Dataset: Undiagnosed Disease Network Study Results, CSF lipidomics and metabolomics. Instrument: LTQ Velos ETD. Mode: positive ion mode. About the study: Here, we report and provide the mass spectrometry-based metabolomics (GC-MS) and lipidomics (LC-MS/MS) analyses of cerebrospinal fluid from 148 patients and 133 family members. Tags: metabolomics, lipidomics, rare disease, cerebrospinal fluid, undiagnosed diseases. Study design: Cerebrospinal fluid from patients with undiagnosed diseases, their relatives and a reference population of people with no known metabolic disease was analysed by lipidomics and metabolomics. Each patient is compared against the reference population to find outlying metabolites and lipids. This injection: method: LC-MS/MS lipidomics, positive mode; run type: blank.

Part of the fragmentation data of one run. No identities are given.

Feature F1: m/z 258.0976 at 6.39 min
81.100 36
88.100 28
152.098 38
183.213 29
200.106 34
213.000 23
217.097 100
223.067 34
239.206 23
241.203 92

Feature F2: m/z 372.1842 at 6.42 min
185.991 6
312.200 4
312.979 3
314.154 4
314.946 3
336.382 3
354.361 6
355.362 5
356.072 22
372.189 100

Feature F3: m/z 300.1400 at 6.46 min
141.092 11
200.080 10
211.180 10
240.058 21
240.973 27
245.005 15
256.198 17
281.312 16
282.183 67
283.192 100

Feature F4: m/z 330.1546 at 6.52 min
145.073 7
186.069 26
258.049 6
268.239 41
269.296 12
270.202 42
311.287 7
312.307 12
313.196 5
330.153 100

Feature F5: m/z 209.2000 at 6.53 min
139.091 13
148.996 92
152.199 2
153.171 6
167.029 46
182.212 25
190.015 3
191.126 100

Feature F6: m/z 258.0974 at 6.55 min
198.087 37
199.000 26
199.982 42
210.000 16
212.135 18
214.985 38
222.175 33
230.208 30
240.274 83
241.124 100

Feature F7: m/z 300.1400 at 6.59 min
187.121 13
208.193 13
240.200 20
241.881 13
247.158 22
258.837 12
263.957 12
271.045 16
282.151 76
283.212 100

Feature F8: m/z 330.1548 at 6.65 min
145.129 18
185.946 56
187.148 25
268.198 50
269.171 32
270.147 100
288.721 10
311.254 13
312.172 38
313.132 18

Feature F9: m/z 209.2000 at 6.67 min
100.137 3
139.047 16
148.996 100
167.096 37
182.204 21
190.097 2
191.023 91

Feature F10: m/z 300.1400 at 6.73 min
168.071 18
200.119 12
240.189 44
241.208 53
241.970 20
244.124 12
258.955 18
264.996 16
282.177 100
283.155 61

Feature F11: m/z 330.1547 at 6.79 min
145.142 13
186.063 89
207.221 17
258.228 13
268.191 67
270.276 100
272.006 14
311.294 17
312.236 49
313.190 16

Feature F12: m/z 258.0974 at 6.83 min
118.919 9
180.232 9
183.230 8
186.223 36
195.201 17
199.106 13
199.991 38
216.907 51
240.262 60
241.143 100

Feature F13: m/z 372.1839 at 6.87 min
186.044 4
268.302 3
287.072 3
312.121 3
314.136 2
335.992 3
354.129 9
355.136 11
355.985 3
372.188 100

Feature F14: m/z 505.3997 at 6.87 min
119.877 8
142.947 12
164.921 52
371.163 79
372.162 15
385.178 100
386.182 15
387.130 8
441.001 7
493.189 8

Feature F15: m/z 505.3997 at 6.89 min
385.048 66
385.885 35
444.813 42
445.459 49
446.256 48
447.181 92
461.118 33
469.254 30
487.220 100
488.353 86

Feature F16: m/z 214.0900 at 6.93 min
139.069 16
154.041 18
156.021 15
157.061 19
168.191 23
172.180 37
172.970 30
182.170 15
196.040 100
197.122 43

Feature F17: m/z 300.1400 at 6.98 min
203.178 23
241.000 77
242.099 30
243.058 22
254.152 58
258.800 30
265.032 27
282.229 52
283.155 100
284.200 18

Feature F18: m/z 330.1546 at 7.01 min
186.098 68
207.174 21
258.154 15
268.253 56
269.316 21
270.218 100
273.059 18
311.302 34
312.256 35
313.197 25

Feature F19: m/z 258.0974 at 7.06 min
76.088 9
197.193 10
198.104 29
200.078 20
212.184 8
215.131 13
216.042 15
230.232 24
240.138 100
241.046 54

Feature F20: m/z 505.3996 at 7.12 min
371.218 26
385.213 70
444.917 37
445.766 25
446.993 52
447.914 33
469.215 27
487.161 100
488.272 74
497.127 34

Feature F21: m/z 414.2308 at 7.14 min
301.146 33
302.229 18
328.942 18
354.319 38
355.314 18
357.189 95
378.117 18
396.415 46
397.245 100
405.817 29

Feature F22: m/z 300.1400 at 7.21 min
167.063 11
215.035 15
239.948 52
242.202 12
244.229 19
247.169 11
257.758 11
268.172 13
271.086 10
282.816 100

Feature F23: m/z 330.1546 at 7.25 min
145.090 26
186.107 72
207.189 31
255.105 12
268.264 49
270.127 100
272.229 15
311.275 16
312.159 48
312.915 15

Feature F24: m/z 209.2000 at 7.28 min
100.067 5
139.090 28
148.968 92
150.996 2
153.147 4
167.000 55
173.178 3
176.985 3
182.197 28
190.993 100

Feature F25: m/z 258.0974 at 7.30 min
81.106 16
158.171 16
184.203 15
198.129 18
199.083 26
199.833 16
202.140 19
216.947 22
240.226 100
241.250 89

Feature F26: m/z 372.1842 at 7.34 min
186.045 6
269.101 5
283.242 4
312.046 5
313.990 5
314.885 3
354.348 8
355.110 9
356.035 34
372.186 100

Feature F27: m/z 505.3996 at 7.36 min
384.428 20
385.276 37
445.175 40
445.965 30
447.040 53
462.303 19
468.828 35
469.993 24
487.216 88
488.383 100

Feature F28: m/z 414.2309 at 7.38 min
301.038 5
328.815 2
355.104 3
356.036 4
357.154 19
395.449 3
396.333 11
397.314 25
405.861 4
414.226 100

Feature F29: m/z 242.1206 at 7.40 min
153.182 11
156.183 13
166.988 8
181.972 100
183.187 37
196.230 35
200.065 21
214.099 7
224.006 82
224.943 56

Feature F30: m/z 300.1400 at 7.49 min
138.988 9
168.094 12
214.932 23
239.199 8
242.121 7
254.231 6
259.043 7
268.118 7
282.216 32
283.171 100

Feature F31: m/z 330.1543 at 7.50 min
145.126 28
186.068 100
207.153 24
256.208 28
268.337 78
270.267 80
272.176 32
311.258 24
312.204 23
313.156 22

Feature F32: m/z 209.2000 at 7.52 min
149.032 100
151.064 2
152.200 5
153.150 6
166.193 3
167.046 56
181.174 3
182.196 47
190.985 87

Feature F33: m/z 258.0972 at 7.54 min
58.059 19
90.124 36
186.178 29
198.132 28
200.044 20
201.235 26
213.821 19
217.040 20
240.123 100
241.212 79

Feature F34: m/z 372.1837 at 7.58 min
186.142 44
259.220 24
283.244 100
313.971 30
314.924 23
328.059 36
336.124 24
354.294 58
355.166 81
356.048 94

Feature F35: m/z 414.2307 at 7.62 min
301.214 41
327.038 33
329.152 24
353.736 24
355.069 31
356.129 28
357.161 100
396.263 42
397.258 91
406.185 21

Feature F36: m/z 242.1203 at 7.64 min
81.032 17
110.088 19
181.118 32
182.090 61
196.173 72
197.244 19
200.198 61
213.926 11
224.231 100
225.204 44

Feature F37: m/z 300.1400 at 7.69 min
203.246 9
240.272 23
245.144 15
255.308 20
258.141 14
259.011 9
263.889 14
268.306 10
282.148 59
283.075 100

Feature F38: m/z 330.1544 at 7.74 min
145.162 24
185.978 100
207.156 24
258.144 13
268.302 59
269.273 16
270.250 65
311.089 15
312.148 45
313.154 20

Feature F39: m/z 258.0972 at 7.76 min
168.133 19
183.219 21
186.116 18
199.082 19
200.069 30
214.014 13
230.254 32
239.222 34
240.212 69
241.232 100

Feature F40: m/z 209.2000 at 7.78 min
108.975 3
139.174 15
149.005 100
151.086 4
165.083 2
166.147 5
167.067 53
181.178 5
191.027 94

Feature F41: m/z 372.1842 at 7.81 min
186.003 39
283.297 75
287.047 18
313.082 20
314.092 32
314.999 20
353.305 21
354.337 49
355.305 72
356.037 100

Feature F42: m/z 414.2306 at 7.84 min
301.078 38
302.061 17
326.936 17
354.175 28
355.053 26
356.083 15
357.147 100
395.480 22
396.387 38
397.260 82

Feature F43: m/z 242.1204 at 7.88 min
81.014 26
156.941 17
158.843 14
182.128 100
183.186 46
196.193 75
200.185 69
206.195 18
214.134 20
224.195 78

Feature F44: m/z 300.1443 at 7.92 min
168.011 13
229.081 16
243.232 31
254.206 12
258.202 25
259.148 13
263.284 13
282.186 100
283.248 71
291.146 19

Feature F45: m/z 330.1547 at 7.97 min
145.107 25
186.036 100
207.164 22
253.902 18
255.293 15
258.232 19
268.249 38
270.184 58
272.221 21
312.253 36

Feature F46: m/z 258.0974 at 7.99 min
168.153 24
186.201 31
190.855 17
198.187 54
199.100 18
200.043 41
215.998 23
228.263 18
240.205 100
241.133 82

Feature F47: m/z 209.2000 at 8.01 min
139.156 20
149.031 81
153.195 12
167.046 36
181.220 4
182.193 28
191.087 100

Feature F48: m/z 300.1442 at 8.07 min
182.029 14
192.105 10
200.170 7
231.972 15
240.003 24
241.297 16
258.132 9
269.073 8
282.172 48
283.203 100

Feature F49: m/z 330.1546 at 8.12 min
145.171 15
186.131 100
207.192 29
237.186 15
258.012 30
269.246 16
270.327 56
272.154 26
293.997 14
313.217 24

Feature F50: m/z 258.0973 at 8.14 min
172.085 12
199.144 13
199.939 12
217.059 12
220.018 23
221.206 15
230.150 22
239.291 13
240.189 100
241.264 75

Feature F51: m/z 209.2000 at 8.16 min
100.088 8
121.090 2
139.142 18
149.006 84
152.147 3
163.127 2
167.141 59
181.202 3
191.063 100
192.011 4

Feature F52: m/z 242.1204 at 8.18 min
130.173 8
182.171 100
196.201 37
201.025 21
206.179 14
207.235 11
214.132 9
224.230 70
225.006 27
226.098 11

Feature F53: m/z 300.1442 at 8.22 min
81.061 18
90.995 13
143.168 10
200.078 13
240.012 25
243.133 17
258.855 33
265.147 15
282.115 49
283.132 100

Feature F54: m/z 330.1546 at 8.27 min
186.116 100
207.148 17
256.229 13
258.042 9
268.231 31
270.293 41
272.046 16
311.292 11
312.272 28
313.210 21

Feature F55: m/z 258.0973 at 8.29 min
81.115 25
90.128 19
185.166 12
186.240 17
194.144 8
198.044 44
200.004 27
201.123 16
240.299 100
241.082 27

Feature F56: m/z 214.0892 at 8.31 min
72.002 5
105.113 6
154.190 5
158.113 19
171.034 6
179.221 26
185.948 8
196.234 100
197.145 47
202.060 14

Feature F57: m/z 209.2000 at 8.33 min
139.029 13
149.018 100
153.165 4
165.169 3
167.002 41
191.154 94
200.218 2

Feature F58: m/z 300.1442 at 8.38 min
200.095 13
210.135 18
213.173 13
240.059 17
241.097 16
254.189 17
258.872 15
264.181 21
282.104 100
283.252 73

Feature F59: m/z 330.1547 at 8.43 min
145.176 64
186.066 100
207.163 34
258.156 33
268.304 57
272.101 41
293.982 22
311.236 26
312.225 29
313.041 39

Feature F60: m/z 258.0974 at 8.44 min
186.128 19
197.974 11
199.981 19
201.243 30
212.235 19
216.120 12
217.010 16
222.100 12
240.096 61
241.262 100

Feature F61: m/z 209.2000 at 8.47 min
135.021 4
139.040 18
149.014 96
152.172 2
153.172 2
165.165 3
167.031 49
181.122 5
182.197 36
191.005 100

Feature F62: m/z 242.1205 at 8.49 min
81.100 31
156.093 27
182.042 100
183.200 26
196.096 37
197.959 25
199.909 56
204.946 23
224.168 74
225.274 73

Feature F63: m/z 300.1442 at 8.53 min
184.027 8
237.189 10
240.164 22
241.010 19
244.837 13
256.808 14
263.767 7
268.061 11
282.153 35
283.265 100

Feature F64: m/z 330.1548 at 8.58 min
145.124 18
186.031 100
207.180 30
258.221 29
268.237 46
270.272 53
272.073 26
311.248 33
312.229 50
313.178 29

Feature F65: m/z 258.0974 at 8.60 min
125.158 12
165.198 14
198.116 17
200.049 34
212.154 29
216.895 20
226.207 15
239.213 14
240.190 100
241.214 91

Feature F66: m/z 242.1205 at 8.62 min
81.038 19
83.068 14
142.120 11
181.965 100
183.092 40
196.073 34
200.052 46
224.217 59
225.199 44
234.204 13

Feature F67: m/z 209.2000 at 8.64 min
149.090 96
152.187 3
165.193 4
167.122 60
182.172 26
191.084 100
192.038 2
193.203 3

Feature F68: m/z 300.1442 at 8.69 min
128.020 19
224.781 21
226.288 33
238.122 13
240.029 29
242.126 16
259.110 15
264.311 27
282.180 64
283.285 100

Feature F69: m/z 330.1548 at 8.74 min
186.101 100
207.096 24
227.117 13
237.250 13
258.179 32
270.202 80
272.041 22
311.166 20
312.294 63
313.308 26

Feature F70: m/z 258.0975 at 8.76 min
198.108 43
200.118 18
213.177 12
216.122 9
216.957 19
219.958 8
221.968 10
228.804 8
240.070 100
241.175 66

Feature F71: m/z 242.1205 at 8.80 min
102.070 18
148.006 30
156.082 18
182.062 100
183.069 34
184.100 80
198.182 28
199.970 27
224.263 54
225.224 27

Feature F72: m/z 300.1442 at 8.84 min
114.114 16
214.955 15
240.204 28
240.987 16
242.058 28
254.111 8
257.904 10
264.069 9
282.247 36
283.240 100

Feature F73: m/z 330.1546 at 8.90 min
145.064 37
186.018 100
256.187 20
258.139 16
268.310 79
270.205 78
293.963 21
311.338 16
312.261 35
313.207 36

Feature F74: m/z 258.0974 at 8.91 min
90.090 9
94.085 11
186.099 17
198.170 29
200.081 12
216.207 11
217.015 16
222.201 11
240.149 74
241.166 100

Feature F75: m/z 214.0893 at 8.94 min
82.029 8
87.057 5
97.087 10
155.014 7
158.020 22
172.076 4
173.014 17
196.136 100
197.130 18

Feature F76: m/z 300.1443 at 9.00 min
186.178 11
189.244 12
200.050 11
213.273 16
239.095 13
240.305 21
243.202 20
244.174 18
282.140 80
283.225 100

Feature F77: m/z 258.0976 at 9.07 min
90.120 10
197.980 23
198.865 11
200.058 14
201.045 15
205.131 17
216.861 30
230.268 47
240.293 47
241.202 100

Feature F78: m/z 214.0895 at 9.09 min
99.099 42
150.053 48
153.187 24
154.005 25
155.122 67
157.069 23
158.116 63
168.164 67
178.130 21
196.123 100

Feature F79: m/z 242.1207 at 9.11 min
161.019 10
182.143 100
183.120 32
184.068 36
196.188 58
198.161 18
200.134 29
207.160 22
224.171 60
225.138 29

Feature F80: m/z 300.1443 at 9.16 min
188.047 15
214.922 14
222.083 12
240.252 21
241.153 26
251.134 10
257.984 13
263.985 28
282.209 56
283.257 100

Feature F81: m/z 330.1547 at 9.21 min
145.134 24
186.013 100
255.259 17
258.166 16
268.308 40
270.212 49
272.143 24
288.313 17
312.286 43
313.282 25

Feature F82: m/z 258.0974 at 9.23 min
168.162 40
183.207 38
186.173 26
199.002 23
200.053 53
216.007 27
220.205 34
230.183 22
240.228 62
241.262 100

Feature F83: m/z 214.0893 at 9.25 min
80.967 15
122.903 10
131.909 9
157.163 9
158.114 12
177.126 9
179.233 12
195.155 12
196.138 100
197.144 39

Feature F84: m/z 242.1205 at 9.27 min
88.123 9
123.064 10
158.205 14
182.070 100
184.201 11
186.109 10
201.070 8
224.174 54
225.062 14
227.182 9

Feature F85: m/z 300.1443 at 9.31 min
168.086 21
212.095 10
215.013 9
239.104 19
240.099 14
240.996 12
243.133 28
263.921 15
282.179 100
283.162 93

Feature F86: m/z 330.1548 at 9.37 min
186.103 100
207.107 30
237.248 11
238.110 10
270.172 64
271.996 19
293.959 11
311.211 25
312.301 39
313.169 18

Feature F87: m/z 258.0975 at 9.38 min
197.096 25
199.001 20
199.888 33
215.122 24
216.043 23
216.838 32
239.158 24
240.193 100
241.109 71
258.095 22

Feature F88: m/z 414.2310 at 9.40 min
301.238 66
302.179 26
353.948 38
355.013 34
356.035 34
357.135 100
395.353 23
396.220 39
397.271 65
405.932 31

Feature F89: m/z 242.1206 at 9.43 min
80.997 38
165.112 39
182.181 85
183.223 32
184.964 23
199.220 50
200.914 31
207.228 28
224.167 100
225.150 79

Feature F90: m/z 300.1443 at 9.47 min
85.122 10
168.055 37
180.076 10
212.178 10
217.747 11
240.066 40
240.996 18
265.081 10
282.269 23
283.126 100

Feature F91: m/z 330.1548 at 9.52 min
145.110 33
186.096 100
207.158 42
258.201 21
269.315 24
270.229 60
272.135 24
311.325 34
312.224 59
313.265 32

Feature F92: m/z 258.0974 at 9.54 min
90.104 15
183.017 20
190.183 11
198.086 29
198.862 11
215.997 9
220.052 16
222.083 13
240.031 100
241.084 93

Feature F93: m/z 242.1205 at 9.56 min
81.005 22
165.177 15
168.098 9
171.188 6
182.074 100
183.127 18
196.149 14
200.151 54
219.104 6
225.199 24

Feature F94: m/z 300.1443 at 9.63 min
109.049 17
239.960 18
241.106 34
241.875 8
245.139 14
256.253 11
259.048 8
265.121 14
282.146 69
283.205 100

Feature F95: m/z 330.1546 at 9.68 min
145.130 44
186.097 100
207.103 34
255.265 21
257.984 27
268.266 34
270.177 41
311.360 20
312.270 26
313.117 32

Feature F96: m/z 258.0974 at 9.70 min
183.206 22
198.017 42
200.134 44
201.113 53
217.238 35
223.239 23
226.145 25
230.266 22
239.268 39
241.171 100

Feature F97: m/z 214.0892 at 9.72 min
73.033 11
76.068 17
131.106 22
138.163 10
154.098 35
157.111 62
161.837 10
170.111 25
196.106 100
197.120 54

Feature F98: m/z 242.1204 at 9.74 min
107.083 20
170.145 12
181.078 13
182.164 100
183.166 28
196.108 50
199.152 11
200.107 47
224.232 95
225.183 43

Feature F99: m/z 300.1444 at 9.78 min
129.070 9
156.135 13
168.177 14
219.017 9
230.999 8
239.943 9
241.056 17
242.249 24
264.004 10
283.240 100

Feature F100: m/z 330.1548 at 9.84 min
145.128 24
186.034 100
207.099 36
268.281 30
270.003 66
270.799 15
272.137 22
311.260 31
312.209 54
313.147 26
